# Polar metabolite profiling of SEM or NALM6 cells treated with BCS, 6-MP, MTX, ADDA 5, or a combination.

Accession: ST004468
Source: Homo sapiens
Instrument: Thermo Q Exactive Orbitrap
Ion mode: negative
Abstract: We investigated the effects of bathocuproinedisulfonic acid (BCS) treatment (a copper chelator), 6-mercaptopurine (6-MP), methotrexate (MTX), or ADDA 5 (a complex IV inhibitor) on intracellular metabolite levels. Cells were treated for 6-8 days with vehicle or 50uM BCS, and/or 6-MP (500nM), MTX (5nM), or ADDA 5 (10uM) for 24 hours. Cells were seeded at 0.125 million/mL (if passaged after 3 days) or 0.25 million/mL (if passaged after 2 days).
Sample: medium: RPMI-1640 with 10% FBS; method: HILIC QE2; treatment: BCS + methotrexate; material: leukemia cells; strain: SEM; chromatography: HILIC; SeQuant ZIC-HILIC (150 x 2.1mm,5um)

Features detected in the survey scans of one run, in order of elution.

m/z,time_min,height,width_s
184.062,7.44,1.5e5,7
228.997,7.46,1.8e6,10
281.028,7.46,2.0e5,7
284.268,7.46,1.7e5,91
263.066,7.46,4.8e5,26
784.154,7.46,3.2e5,12
129.026,7.46,2.1e5,7
261.047,7.46,1.8e5,12
475.070,7.46,1.8e5,9
156.014,7.46,1.7e5,50
394.987,7.48,2.3e5,4
397.041,7.49,1.6e6,12
152.037,7.49,5.7e5,37
460.078,7.49,4.9e5,19
135.946,7.49,4.1e5,59
389.073,7.49,3.6e5,18
287.058,7.49,2.1e5,26
127.041,7.49,2.0e5,41
204.089,7.49,1.5e5,9
461.075,7.50,1.9e6,22
367.031,7.50,1.5e5,9
186.088,7.51,4.6e5,12
189.092,7.51,3.2e5,12
104.991,7.51,1.9e5,15
183.000,7.51,1.9e5,25
294.055,7.51,1.7e5,34
182.094,7.51,1.7e5,15
167.036,7.51,1.6e5,34
154.024,7.51,1.5e5,23
227.202,7.51,1.5e5,59
487.095,7.53,3.0e5,18
304.036,7.53,1.7e6,18
215.020,7.53,5.3e5,29
182.996,7.53,1.6e5,26
261.076,7.53,1.5e5,18
426.080,7.53,1.5e5,13
293.051,7.56,1.5e6,48
167.006,7.56,1.3e6,40
187.073,7.56,3.0e5,15
185.058,7.56,2.2e5,28
300.019,7.56,1.9e5,12
149.037,7.56,1.4e5,9
260.993,7.58,6.4e5,3
248.078,7.58,6.1e5,48
407.064,7.58,4.8e5,19
277.037,7.58,3.6e5,15
164.990,7.58,3.0e5,35
214.037,7.58,2.9e5,15
189.022,7.58,2.7e5,13
131.017,7.58,2.3e5,15
297.047,7.58,1.9e5,11
530.120,7.58,1.7e5,10
232.051,7.58,1.4e5,11
453.089,7.60,2.8e5,21
374.078,7.61,8.4e5,12
105.017,7.61,3.2e5,9
253.002,7.61,2.9e5,10
531.116,7.63,4.6e5,14
320.043,7.63,1.6e6,15
123.016,7.63,7.6e5,41
476.086,7.63,7.3e5,17
479.085,7.63,4.7e5,21
319.047,7.63,4.6e5,15
428.077,7.63,2.4e5,21
74.025,7.63,2.1e5,47
295.067,7.63,1.5e5,19
323.043,7.66,8.8e5,16
233.048,7.66,7.3e5,15
199.037,7.66,2.4e5,19
475.089,7.66,2.1e5,18
155.036,7.66,2.1e5,54
87.045,7.66,1.4e5,26
304.048,7.68,5.4e5,19
437.075,7.68,1.4e5,16
353.993,7.68,2.4e5,15
322.047,7.68,2.2e5,16
261.043,7.68,1.7e5,16
306.064,7.68,1.6e5,9
161.047,7.68,1.6e5,16
419.065,7.71,6.0e5,13
286.057,7.71,4.0e5,18
151.998,7.71,2.6e5,9
375.058,7.71,1.7e5,18
418.068,7.71,1.6e5,13
118.052,7.71,1.4e5,21
243.051,7.72,1.2e6,35
474.087,7.72,2.4e5,16
201.041,7.73,1.4e6,53
183.031,7.73,5.3e5,45
575.107,7.73,3.7e5,12
549.987,7.73,2.0e5,16
303.052,7.73,1.8e5,18
347.043,7.73,1.6e5,29
130.011,7.73,1.6e5,10
344.063,7.73,1.5e5,16
317.033,7.73,1.4e5,13
259.046,7.75,1.4e6,22
404.045,7.75,1.9e5,25
407.047,7.75,1.8e5,24
365.036,7.75,1.6e5,28
162.042,7.78,1.4e6,48
191.040,7.78,1.3e6,32
118.016,7.78,1.2e6,38
130.024,7.78,5.1e5,24
110.026,7.78,3.2e5,76
98.025,7.78,3.0e5,56
225.041,7.78,2.7e5,18
425.058,7.78,2.2e5,16
244.054,7.78,1.5e5,31
233.031,7.80,1.4e6,21
113.026,7.80,7.1e5,51
485.126,7.80,3.5e5,16
229.036,7.80,3.5e5,18
401.057,7.80,3.4e5,31
424.054,7.80,2.9e5,21
494.096,7.80,1.6e5,12
460.091,7.80,1.5e5,18
409.026,7.80,1.5e5,18
294.993,7.80,1.5e5,22
202.045,7.80,1.4e5,15
241.036,7.80,1.3e5,18
324.066,7.82,5.0e5,26
505.064,7.82,5.0e5,18
503.084,7.82,1.5e5,18
406.044,7.83,9.2e5,33
86.025,7.83,7.1e5,47
294.083,7.83,5.7e5,18
291.008,7.83,3.5e5,21
183.042,7.83,3.3e5,29
398.058,7.83,3.2e5,30
486.111,7.83,3.1e5,19
523.075,7.83,3.0e5,20
148.035,7.83,2.9e5,62
218.031,7.83,2.6e5,40
170.011,7.83,2.4e5,38
224.003,7.83,2.2e5,14
200.105,7.83,2.0e5,31
207.035,7.83,1.8e5,34
216.052,7.83,1.7e5,35
186.042,7.83,1.4e5,10
290.052,7.83,1.4e5,19
262.057,7.85,1.0e6,22
168.014,7.85,6.5e5,67
234.062,7.85,5.5e5,23
189.053,7.85,5.5e5,34
166.055,7.85,3.4e5,67
325.998,7.85,3.1e5,15
132.032,7.85,2.3e5,35
189.005,7.85,1.9e5,35
427.054,7.85,1.8e5,21
260.049,7.85,1.5e5,14
325.067,7.85,1.5e5,25
213.079,7.85,1.4e5,37
403.061,7.88,1.3e6,22
390.049,7.88,1.2e6,20
409.043,7.88,1.0e6,24
192.052,7.88,1.0e6,21
331.048,7.88,4.1e5,24
504.082,7.88,3.6e5,17
389.053,7.88,3.3e5,20
151.998,7.88,3.3e5,6
405.048,7.88,2.9e5,32
408.047,7.88,2.5e5,22
251.998,7.88,2.3e5,16
137.942,7.88,1.8e5,51
157.015,7.88,1.6e5,19
306.083,7.88,1.3e5,22
382.081,7.88,1.3e5,13
330.046,7.90,5.3e5,22
332.063,7.90,1.8e5,24
305.051,7.90,8.8e5,32
272.089,7.90,5.2e5,31
185.988,7.90,2.8e5,78
364.052,7.90,2.7e5,24
192.041,7.90,2.3e5,35
137.026,7.90,1.7e5,34
379.080,7.90,1.6e5,7
377.073,7.92,4.6e5,16
616.088,7.92,1.3e5,22
159.031,7.93,5.2e5,56
381.079,7.93,4.9e5,19
357.094,7.93,4.8e5,18
382.063,7.93,4.7e5,19
422.004,7.93,2.7e5,26
249.043,7.93,2.2e5,25
403.033,7.93,1.9e5,17
421.043,7.93,1.8e5,13
116.984,7.93,1.6e5,43
388.089,7.93,1.5e5,19
431.077,7.95,3.9e5,32
334.058,7.95,2.2e5,14
408.060,7.95,4.7e5,18
350.073,7.95,2.2e5,26
364.069,7.95,2.2e5,12
131.036,7.95,1.8e5,25
227.068,7.95,1.7e5,16
203.021,7.95,1.4e5,21
80.965,7.97,6.7e5,63
151.998,7.97,3.4e5,6
164.057,7.97,2.3e5,15
